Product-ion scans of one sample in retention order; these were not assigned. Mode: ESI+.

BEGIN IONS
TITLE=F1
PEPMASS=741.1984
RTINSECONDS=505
299.0646 999
239.0920 539
300.0619 535
359.0352 447
503.1104 328
149.0406 313
225.0411 307
167.0511 285
355.0718 273
429.0883 228
344.9748 213
504.1141 205
301.0632 187
417.0308 179
416.0446 170
356.0691 155
281.0519 149
285.0028 149
240.0987 143
415.0403 136
430.0849 132
227.0307 96
END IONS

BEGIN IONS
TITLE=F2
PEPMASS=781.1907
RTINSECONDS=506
781.1901 999
299.0685 163
445.1188 131
223.0659 125
779.5007 103
268.9740 99
446.1248 99
268.9965 95
355.0571 90
371.1042 88
283.0281 84
372.1062 84
430.0847 82
432.2749 82
182.9634 77
373.1051 75
225.0192 71
300.0662 69
319.9127 64
398.7527 64
447.1226 64
449.0941 64
END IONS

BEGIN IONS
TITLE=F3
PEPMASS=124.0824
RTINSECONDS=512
124.0824 999
83.0518 78
106.0667 65
105.0633 38
END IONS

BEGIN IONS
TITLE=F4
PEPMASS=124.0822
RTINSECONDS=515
124.0820 999
104.0559 135
112.0259 96
107.0535 42
END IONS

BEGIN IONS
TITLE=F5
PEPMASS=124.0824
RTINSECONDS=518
124.0817 999
83.0524 196
106.0675 126
END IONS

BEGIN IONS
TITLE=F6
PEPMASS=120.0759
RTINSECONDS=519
120.0743 999
105.0625 278
91.0492 139
END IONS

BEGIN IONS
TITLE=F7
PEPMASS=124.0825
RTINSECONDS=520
124.0817 999
83.0505 58
84.0496 50
84.0239 29
107.0561 29
END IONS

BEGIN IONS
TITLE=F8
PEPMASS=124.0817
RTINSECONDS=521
124.0831 999
123.9565 114
123.0866 58
END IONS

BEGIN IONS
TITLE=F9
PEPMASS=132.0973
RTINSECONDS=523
86.0894 999
97.0034 184
88.9953 127
87.9924 94
112.0150 85
121.9574 82
132.0956 82
110.0096 70
87.0938 60
106.0116 60
87.0447 57
115.0703 57
103.9484 47
END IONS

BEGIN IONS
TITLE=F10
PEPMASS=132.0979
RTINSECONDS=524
86.0896 999
132.0986 482
98.0034 75
86.0687 60
111.0116 60
117.8428 52
101.0257 50
121.9639 50
118.9703 38
126.9565 27
93.0849 23
END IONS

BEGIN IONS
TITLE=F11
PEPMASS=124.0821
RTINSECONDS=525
124.0827 999
116.9691 28
END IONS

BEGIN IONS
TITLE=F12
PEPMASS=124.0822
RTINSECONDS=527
124.0823 999
106.0655 43
END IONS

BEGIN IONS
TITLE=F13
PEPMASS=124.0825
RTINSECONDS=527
124.0830 999
106.0694 37
122.1008 34
108.0426 31
END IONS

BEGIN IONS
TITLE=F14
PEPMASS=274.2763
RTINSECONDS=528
274.2732 999
258.1002 140
165.0530 131
123.0732 105
202.0950 96
217.0900 92
185.8890 88
192.0498 88
84.0723 83
206.8746 75
227.1293 75
254.2367 75
268.9365 66
END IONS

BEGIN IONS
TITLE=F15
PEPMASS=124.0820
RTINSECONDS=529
124.0822 999
83.0531 126
97.0179 50
105.0675 44
END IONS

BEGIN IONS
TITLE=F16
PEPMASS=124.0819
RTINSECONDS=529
124.0814 999
97.0185 114
END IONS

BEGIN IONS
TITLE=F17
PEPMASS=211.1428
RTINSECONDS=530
211.1408 999
86.0874 298
169.0989 173
98.0495 167
154.0701 158
137.0880 107
183.1482 98
112.0187 92
86.0509 81
83.0817 72
185.0778 69
183.1285 66
182.0773 63
81.0601 60
END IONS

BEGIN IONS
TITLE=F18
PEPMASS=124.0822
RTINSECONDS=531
124.0824 999
83.0575 109
106.0651 54
END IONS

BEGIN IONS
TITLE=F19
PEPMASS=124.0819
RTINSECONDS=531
124.0825 999
83.0537 106
106.0686 42
END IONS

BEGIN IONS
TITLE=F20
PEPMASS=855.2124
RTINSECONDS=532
855.2089 999
371.1018 266
373.1008 230
372.1032 212
356.0731 186
357.0696 167
223.0606 166
355.0719 157
445.1205 145
299.0664 115
429.0881 110
447.1215 90
297.0815 87
225.0377 85
446.1185 85
300.0673 76
298.0833 63
359.0259 63
267.0009 57
430.0918 48
283.0331 46
226.0495 45
END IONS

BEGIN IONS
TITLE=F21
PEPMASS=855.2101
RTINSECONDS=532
855.2109 999
371.0996 229
372.1029 210
355.0719 209
373.0942 175
225.0419 139
445.1251 130
446.1224 125
299.0620 123
297.0814 113
447.1196 110
357.0661 108
223.0638 90
356.0690 84
300.0637 71
431.0897 70
430.0884 66
281.0474 65
285.0153 59
207.0300 50
286.0072 49
359.0305 44
END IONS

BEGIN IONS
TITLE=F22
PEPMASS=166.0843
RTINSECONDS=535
120.0752 999
121.0806 140
149.0529 114
124.0719 86
124.0838 84
127.9996 60
147.0629 56
105.0624 43
120.0447 43
147.0782 43
END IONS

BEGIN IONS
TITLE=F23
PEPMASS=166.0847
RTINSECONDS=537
120.0748 999
166.0879 131
149.0561 108
91.0588 51
124.0832 51
125.0674 51
103.0437 44
131.0450 32
END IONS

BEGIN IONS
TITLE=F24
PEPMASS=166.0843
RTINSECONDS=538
120.0760 999
103.0457 137
124.0810 130
121.0809 66
139.1217 61
149.0319 46
149.0628 44
END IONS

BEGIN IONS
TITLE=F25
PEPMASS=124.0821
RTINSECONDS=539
124.0826 999
106.0672 44
83.0516 40
END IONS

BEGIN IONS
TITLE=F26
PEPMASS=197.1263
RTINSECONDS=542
197.1253 999
120.0767 180
154.0661 136
141.1368 86
139.1183 72
169.1290 72
125.1060 64
163.1541 33
END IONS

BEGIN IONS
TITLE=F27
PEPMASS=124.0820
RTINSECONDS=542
124.0820 999
74.9287 52
83.0468 38
END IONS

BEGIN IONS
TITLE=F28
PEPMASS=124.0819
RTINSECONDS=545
124.0813 999
83.0567 48
81.0647 37
106.0677 27
END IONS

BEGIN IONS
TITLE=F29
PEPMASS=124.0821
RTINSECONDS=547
124.0828 999
106.0671 65
82.0341 39
83.0515 20
END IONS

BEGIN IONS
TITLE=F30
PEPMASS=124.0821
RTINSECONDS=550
124.0823 999
106.0709 94
83.0521 50
83.0404 38
107.0543 23
END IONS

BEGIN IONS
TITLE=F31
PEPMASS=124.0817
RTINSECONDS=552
124.0811 999
123.9597 112
123.0890 26
124.2169 18
124.3012 16
END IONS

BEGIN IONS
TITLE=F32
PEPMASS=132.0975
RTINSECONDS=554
86.0886 999
132.0969 412
96.9989 135
121.9614 132
98.0025 112
111.0356 95
87.9941 86
124.9573 52
111.0146 43
END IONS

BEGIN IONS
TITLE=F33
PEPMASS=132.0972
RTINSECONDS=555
86.0882 999
132.0988 391
97.0008 187
98.0022 132
106.0109 84
122.9635 48
END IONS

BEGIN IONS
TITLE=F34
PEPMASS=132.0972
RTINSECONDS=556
86.0902 999
132.0984 341
121.9644 203
98.0006 108
96.9970 104
120.0185 99
97.1322 90
87.9972 81
75.0154 76
106.0094 74
111.0110 67
109.0086 55
END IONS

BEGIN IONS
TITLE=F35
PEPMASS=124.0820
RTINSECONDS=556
124.0810 999
83.0502 122
84.0359 70
95.0518 52
106.0648 33
107.0745 28
END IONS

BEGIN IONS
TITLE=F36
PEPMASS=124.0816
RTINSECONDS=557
124.0818 999
106.0723 65
84.0353 55
115.9553 27
END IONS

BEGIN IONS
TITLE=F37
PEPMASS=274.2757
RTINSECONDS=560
274.2763 999
263.0554 122
107.9590 102
197.1337 98
245.1119 98
102.0862 94
146.0797 94
231.1307 86
191.0684 82
256.2596 77
191.8952 73
148.0853 65
254.2457 61
150.1457 53
END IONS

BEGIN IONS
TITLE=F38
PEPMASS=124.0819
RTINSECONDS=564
124.0816 999
106.0703 105
83.0524 59
96.0415 38
END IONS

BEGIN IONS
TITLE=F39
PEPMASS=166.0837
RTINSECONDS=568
120.0764 999
149.0544 181
131.0434 143
124.0817 108
121.0788 83
83.0553 60
103.0493 51
107.0442 46
95.0561 36
84.0354 34
102.0425 31
125.0675 28
END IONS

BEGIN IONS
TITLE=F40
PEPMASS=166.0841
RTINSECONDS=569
120.0749 999
124.0812 175
121.0793 112
149.0594 96
139.1141 68
121.0429 63
83.0519 59
120.0533 54
125.0686 51
106.8990 49
123.0795 49
107.0434 42
END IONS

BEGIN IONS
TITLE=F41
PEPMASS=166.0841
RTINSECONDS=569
120.0748 999
166.0840 290
121.0808 121
107.0393 82
82.0185 61
124.0763 56
131.0090 52
84.0738 48
103.0484 48
84.0381 41
132.0459 37
80.9419 35
142.9613 26
END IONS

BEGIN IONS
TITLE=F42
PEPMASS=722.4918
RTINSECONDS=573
685.4373 999
663.4556 468
495.2660 414
686.4419 290
439.2047 266
327.0772 164
607.3929 153
664.4553 146
496.2721 140
440.2067 85
383.1405 82
608.4019 72
551.3282 69
251.0479 64
665.4641 52
328.0798 29
252.0495 23
497.2683 20
END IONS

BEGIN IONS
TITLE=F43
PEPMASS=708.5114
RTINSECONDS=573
663.4582 999
495.2674 705
439.2072 443
664.4692 331
551.3318 220
607.3892 219
496.2695 215
327.0796 200
251.0412 173
608.3983 130
383.1451 123
665.4594 108
552.3297 69
252.0508 68
440.2056 59
328.1028 53
328.0850 48
307.1048 47
147.1057 43
497.2749 41
441.2033 37
330.9553 33
END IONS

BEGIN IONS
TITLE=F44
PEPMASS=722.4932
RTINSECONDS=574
685.4377 999
663.4576 492
495.2656 419
686.4420 318
439.2045 268
607.3946 244
664.4661 213
327.0782 210
496.2680 147
383.1441 114
551.3317 94
665.4613 86
251.0456 82
440.2093 62
608.3976 55
328.0819 29
497.2824 28
609.3993 27
703.4488 26
384.1422 25
552.3224 25
687.4432 24
END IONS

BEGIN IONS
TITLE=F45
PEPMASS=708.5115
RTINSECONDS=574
663.4574 999
495.2651 760
664.4513 527
439.2030 519
327.0782 454
251.0443 235
496.2729 190
551.3253 190
607.3883 154
384.1422 150
383.1360 142
665.4611 105
708.5128 95
307.1107 87
608.3929 81
497.2894 73
705.4343 69
389.8638 61
440.2155 61
541.5012 61
132.0989 53
440.1853 53
END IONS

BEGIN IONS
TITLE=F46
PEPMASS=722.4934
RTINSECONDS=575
685.4383 999
663.4576 475
495.2682 315
439.1995 256
686.4414 229
664.4517 216
496.2725 132
383.1409 131
551.3326 93
607.3909 84
251.0484 55
608.3964 54
665.4511 54
440.2079 53
327.0834 44
384.1438 42
552.3300 38
307.1109 37
441.2218 34
117.0843 33
328.0432 32
147.0927 29
END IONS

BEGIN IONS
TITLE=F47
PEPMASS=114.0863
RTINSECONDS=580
114.0862 999
99.9984 127
91.9586 72
END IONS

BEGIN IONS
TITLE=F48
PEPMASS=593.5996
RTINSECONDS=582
310.3099 999
327.3386 365
593.6031 357
311.3130 200
309.3297 166
312.3138 41
355.3709 38
338.3404 37
258.9034 36
229.1166 29
299.0787 22
END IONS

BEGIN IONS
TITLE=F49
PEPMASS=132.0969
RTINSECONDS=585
86.0880 999
132.0987 337
121.9590 160
100.0076 137
97.0006 110
87.0880 74
121.9440 71
114.9510 50
END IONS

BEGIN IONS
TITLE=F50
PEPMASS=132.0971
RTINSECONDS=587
86.0894 999
132.0961 581
106.0077 244
109.0150 227
121.9591 138
123.9649 130
97.0004 102
107.0035 102
122.9626 89
END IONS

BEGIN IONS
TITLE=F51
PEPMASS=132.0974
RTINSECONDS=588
86.0903 999
132.1005 376
121.9596 116
97.0026 87
120.0200 64
106.0069 61
86.9520 35
END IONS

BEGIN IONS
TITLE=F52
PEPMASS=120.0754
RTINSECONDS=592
120.0747 999
105.0634 302
103.0481 140
79.0463 73
103.0325 67
104.0527 64
END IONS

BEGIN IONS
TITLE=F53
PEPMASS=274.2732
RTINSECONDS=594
274.2696 999
256.2596 144
82.9330 96
107.9511 74
90.9691 62
254.2485 62
133.9812 55
255.2462 55
259.9611 55
88.0692 53
80.9403 43
102.0846 43
145.0625 43
164.0765 43
156.9750 36
END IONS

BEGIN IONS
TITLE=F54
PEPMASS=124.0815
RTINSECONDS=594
124.0814 999
107.0775 33
82.0559 27
115.9577 26
105.9491 24
107.0561 22
END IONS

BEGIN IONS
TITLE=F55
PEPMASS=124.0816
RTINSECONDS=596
124.0822 999
106.0627 28
107.0554 19
83.0510 16
END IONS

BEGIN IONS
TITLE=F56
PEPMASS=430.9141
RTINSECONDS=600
226.9496 999
90.9708 604
158.9630 199
255.1426 68
310.0318 58
156.9547 53
429.2411 53
228.9505 49
128.9502 47
230.9786 47
301.0999 43
187.1423 41
428.3037 39
296.3045 37
219.0681 33
365.0100 33
184.8752 31
233.1051 31
226.0473 29
252.8741 27
END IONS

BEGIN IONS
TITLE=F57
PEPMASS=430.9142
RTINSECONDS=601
226.9505 999
90.9702 503
158.9613 470
301.1136 51
83.0780 50
91.9717 29
158.0339 26
228.9437 25
296.0189 25
162.9926 24
81.0618 22
84.0793 22
271.2280 22
299.2584 22
369.3163 22
114.1359 21
184.8868 21
365.1107 21
END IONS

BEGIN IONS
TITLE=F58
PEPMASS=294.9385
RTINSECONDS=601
90.9698 999
158.9595 605
227.9565 112
105.0648 103
95.0834 87
226.9531 87
233.1362 84
237.1045 78
129.0946 70
160.9666 64
293.1458 64
91.0468 59
114.0993 59
159.9640 47
254.1431 47
226.9324 45
179.0789 39
178.0730 33
END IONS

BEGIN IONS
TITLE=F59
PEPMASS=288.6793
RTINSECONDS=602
110.0651 999
116.0652 791
86.0893 506
223.1528 311
251.1498 271
252.1513 235
230.9033 119
178.1276 92
189.8626 84
230.1411 84
140.0661 82
138.0581 76
202.8992 76
162.1036 74
240.1294 74
269.9084 74
100.9532 69
144.9694 69
221.8901 69
161.0976 66
167.8877 66
155.9721 63
END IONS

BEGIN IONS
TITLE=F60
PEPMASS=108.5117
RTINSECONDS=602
96.0029 999
86.9968 732
97.0037 287
106.0094 175
105.0070 108
77.9901 78
85.9986 74
87.9966 47
98.0038 46
95.0039 34
99.9434 33
100.0095 32
99.0071 29
104.0113 22
END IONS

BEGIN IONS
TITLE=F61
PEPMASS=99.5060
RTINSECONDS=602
97.0030 999
87.9973 345
86.9977 199
98.0001 134
96.0019 116
88.9944 78
78.9906 55
92.9385 36
77.9894 27
END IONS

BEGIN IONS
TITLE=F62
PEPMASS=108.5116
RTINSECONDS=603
86.9972 999
96.0027 980
97.0028 143
85.9994 123
87.9970 102
95.0040 100
105.0082 96
106.0085 79
77.9911 69
98.0057 35
99.9409 24
107.0078 22
END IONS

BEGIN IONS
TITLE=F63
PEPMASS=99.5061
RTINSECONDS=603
97.0032 999
87.9972 391
96.0027 327
86.9970 320
97.9999 246
78.9899 55
90.9406 36
END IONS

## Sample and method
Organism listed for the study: Homo sapiens
Mass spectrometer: maXis
This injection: material: culture supernatant; setting: aerobic; strain: Staphylococcus epidermidis BCM0060; extract: SPE, 100% methanol elution; medium: tryptic soy broth; method: C18 reverse phase, positive ESI, maXis Impact HD
Data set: HMP cultures full set
